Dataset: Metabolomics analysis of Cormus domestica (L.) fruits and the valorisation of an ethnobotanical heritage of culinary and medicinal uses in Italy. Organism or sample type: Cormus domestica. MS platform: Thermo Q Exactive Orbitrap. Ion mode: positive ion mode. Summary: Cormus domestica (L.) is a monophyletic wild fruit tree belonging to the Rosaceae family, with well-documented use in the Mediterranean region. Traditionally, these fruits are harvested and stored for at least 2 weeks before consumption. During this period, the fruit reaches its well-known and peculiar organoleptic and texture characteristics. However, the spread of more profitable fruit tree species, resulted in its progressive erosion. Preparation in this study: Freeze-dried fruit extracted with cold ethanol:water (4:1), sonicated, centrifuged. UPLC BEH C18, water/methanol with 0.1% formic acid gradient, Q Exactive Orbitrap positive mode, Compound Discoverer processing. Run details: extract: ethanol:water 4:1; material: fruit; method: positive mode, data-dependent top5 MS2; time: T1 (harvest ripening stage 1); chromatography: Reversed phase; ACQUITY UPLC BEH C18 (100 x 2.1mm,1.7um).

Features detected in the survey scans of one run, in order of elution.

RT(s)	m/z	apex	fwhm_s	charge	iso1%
735	941.616	4.8e6	3	1	51
735	141.958	8.4e5	8	-	-
736	149.023	1.6e6	21	-	-
736	587.464	7.2e5	4	-	-
737	225.109	1.7e6	159	-	-
737	236.071	1.6e6	149	-	-
737	136.073	6.7e5	122	-	-
738	223.094	6.2e5	119	-	-
738	172.988	7.5e5	324	-	-
738	149.018	7.4e5	17	-	-
738	223.130	5.3e5	183	-	-
739	665.496	6.2e5	7	-	-
739	231.047	5.6e5	181	-	-
741	967.632	2.2e6	4	1	50
742	919.714	1.2e6	15	1	66
742	116.981	6.7e5	14	-	-
742	498.901	1.9e6	49	-	-
742	969.735	1.4e6	4	1	41
742	141.958	8.6e5	7	-	-
742	267.032	6.3e5	130	-	-
742	133.002	5.6e5	111	-	-
743	655.469	4.5e6	4	1	43
743	613.480	4.0e6	4	1	41
743	633.542	3.4e6	4	-	-
743	634.542	2.7e6	3	-	-
743	617.513	1.6e6	3	-	-
743	707.483	1.2e6	3	-	-
743	337.272	5.3e5	13	-	-
744	941.704	2.1e6	6	-	-
744	340.932	6.2e5	49	3	80
745	659.558	2.3e6	4	-	-
745	237.146	9.6e5	130	-	-
745	463.448	1.1e6	3	-	-
746	942.708	1.1e6	7	1	33
746	379.245	5.7e5	20	-	-
747	760.584	3.2e6	3	1	49
747	782.567	2.6e6	3	1	54
747	740.520	7.7e5	3	-	-
748	162.991	1.1e6	56	-	-
748	563.464	5.8e5	6	-	-
749	903.740	6.6e6	15	1	63
749	786.600	2.9e6	3	1	50
749	838.637	4.4e6	5	1	46
749	397.382	1.4e6	4	-	-
750	116.143	3.7e6	140	-	-
750	197.078	9.6e5	129	-	-
751	75.100	1.3e6	124	-	-
751	193.083	5.3e5	120	-	-
752	149.006	9.8e5	24	-	-
752	190.038	5.7e5	35	-	-
753	808.582	2.2e6	3	1	49
753	491.443	1.2e6	3	-	-
753	412.777	1.2e6	5	-	-
753	387.057	8.6e5	120	-	-
753	876.569	8.3e5	5	-	-
753	761.568	6.4e5	4	-	-
753	461.432	9.2e5	3	-	-
754	149.023	1.6e6	11	-	-
754	149.006	9.2e5	21	-	-
754	589.480	9.1e5	6	-	-
754	141.958	8.5e5	17	-	-
754	157.047	6.5e5	128	-	-
755	302.144	2.1e6	192	-	-
756	173.078	2.3e6	64	-	-
757	634.876	1.0e6	47	-	-
758	548.503	5.0e6	4	1	41
758	362.926	4.2e6	112	-	-
758	430.913	3.3e6	49	-	-
758	356.909	3.2e6	107	-	-
758	560.503	2.0e6	2	-	-
758	246.898	1.7e6	60	-	-
758	492.884	1.6e6	50	-	-
758	149.023	1.6e6	12	-	-
758	237.109	1.3e6	130	-	-
758	241.141	1.3e6	129	-	-
758	107.049	1.1e6	3	-	-
758	211.094	1.1e6	129	-	-
758	628.859	8.8e5	49	-	-
758	229.141	7.6e5	146	-	-
759	281.048	3.5e6	123	-	-
759	576.535	3.0e6	3	1	40
759	475.414	1.6e6	3	-	-
759	261.131	1.3e6	142	-	-
759	349.183	5.3e5	81	-	-
760	297.196	1.3e6	139	1	29
760	108.081	8.4e5	134	-	-
760	384.871	5.8e5	50	-	-
760	631.469	5.1e6	4	1	48
760	610.540	2.8e6	4	-	-
760	313.273	1.8e6	4	-	-
760	683.483	1.8e6	3	-	-
760	131.162	1.4e6	168	-	-
760	337.273	1.1e6	5	-	-
760	575.503	8.2e5	5	-	-
761	852.652	2.4e6	5	1	53
761	217.104	2.0e6	146	-	-
761	434.812	6.7e5	5	-	-
762	216.922	1.1e6	49	-	-
762	305.157	8.0e5	136	-	-
762	128.143	6.8e5	117	-	-
763	657.485	2.5e6	3	1	43
763	239.161	1.6e6	129	-	-
763	560.871	1.2e6	50	-	-
763	636.556	1.1e6	2	-	-
763	86.096	9.7e5	121	-	-
763	696.846	7.9e5	47	-	-
764	294.939	4.2e6	50	-	-
764	213.146	1.8e6	129	-	-
764	172.988	7.0e5	13	-	-
764	180.136	6.7e5	125	-	-
764	209.078	6.1e5	163	-	-
764	242.284	1.6e6	145	-	-
764	204.957	1.5e6	116	-	-
764	272.944	1.2e6	117	-	-
764	173.042	9.6e5	127	-	-
764	183.063	7.8e5	128	-	-
765	676.584	4.1e6	4	1	48
765	245.115	7.6e5	70	-	-
765	516.850	5.9e5	50	-	-
766	566.888	1.5e6	47	-	-
766	702.863	7.9e5	46	-	-
766	215.125	7.1e5	71	-	-
766	452.858	5.8e5	77	-	-
766	259.094	5.3e5	120	-	-
767	171.099	3.5e6	117	1	10
767	255.156	1.9e6	128	-	-
767	380.876	1.3e6	54	-	-
767	80.948	7.1e5	159	-	-
767	497.396	6.1e5	20	-	-
767	770.850	5.8e5	45	-	-
768	169.083	6.4e5	72	-	-
768	239.125	1.6e6	130	-	-
768	327.178	9.6e5	62	-	-
768	155.104	7.0e5	72	-	-
769	129.052	5.5e6	141	-	-
769	141.088	1.1e6	100	-	-
769	304.894	8.6e5	42	-	-
769	969.735	7.1e5	5	1	89
771	129.030	2.2e6	87	-	-
771	162.991	1.1e6	5	-	-
771	139.073	9.4e5	49	-	-
771	236.907	6.6e5	54	-	-
771	100.112	6.0e5	106	-	-
772	185.115	5.3e6	125	-	-
772	157.083	4.6e6	128	1	7
772	448.863	1.5e6	51	-	-
772	382.872	9.0e5	52	-	-
772	450.860	7.2e5	65	-	-
772	197.114	6.3e5	118	-	-
772	168.996	1.6e6	93	-	-
772	217.068	8.5e5	61	-	-
772	199.094	7.2e5	71	-	-
772	127.123	6.8e5	91	-	-
772	242.925	6.5e5	92	-	-
772	172.988	5.9e5	4	-	-
774	424.896	2.5e6	51	-	-
774	505.458	1.2e6	3	-	-
774	187.057	8.5e5	144	-	-
774	133.040	6.4e5	11	-	-
774	281.172	6.3e5	159	-	-
775	181.083	1.0e6	130	-	-
775	335.125	5.5e5	68	-	-
775	629.511	8.1e5	5	-	-
775	156.954	5.9e5	58	-	-
776	866.668	6.6e6	5	1	50
776	201.109	2.7e6	109	-	-
776	441.820	1.6e6	5	2	65
776	844.687	6.4e5	3	-	-
777	312.888	3.9e6	111	-	-
777	592.499	3.6e6	4	-	-
777	253.141	1.7e6	122	-	-
778	149.006	1.6e6	30	-	-
778	316.884	1.5e6	61	-	-
778	248.896	1.2e6	59	-	-
778	169.047	5.9e5	104	-	-
779	140.068	5.3e5	59	-	-
779	554.854	5.3e5	48	-	-
779	149.018	1.2e6	5	-	-
779	174.061	1.0e6	67	-	-
779	110.009	8.4e5	60	-	-
779	249.045	7.7e5	82	-	-
780	152.947	5.6e6	56	-	-
780	130.987	4.4e6	64	-	-
780	350.892	1.7e6	16	-	-
780	486.867	8.2e5	29	-	-
780	442.846	7.5e5	26	-	-
780	193.055	6.3e5	62	-	-
781	105.040	5.3e6	67	1	15
781	184.973	4.7e6	56	-	-
781	119.019	3.7e6	67	1	15
781	137.066	3.5e6	73	-	-
781	119.055	3.1e6	59	-	-
781	282.905	2.4e6	8	-	-
781	690.600	1.6e6	4	1	46
781	418.879	1.2e6	12	-	-
781	230.966	7.1e5	11	-	-
781	139.063	6.9e5	17	-	-
781	314.931	6.4e5	7	-	-
781	255.120	6.2e5	52	-	-
781	170.957	5.6e5	105	-	-
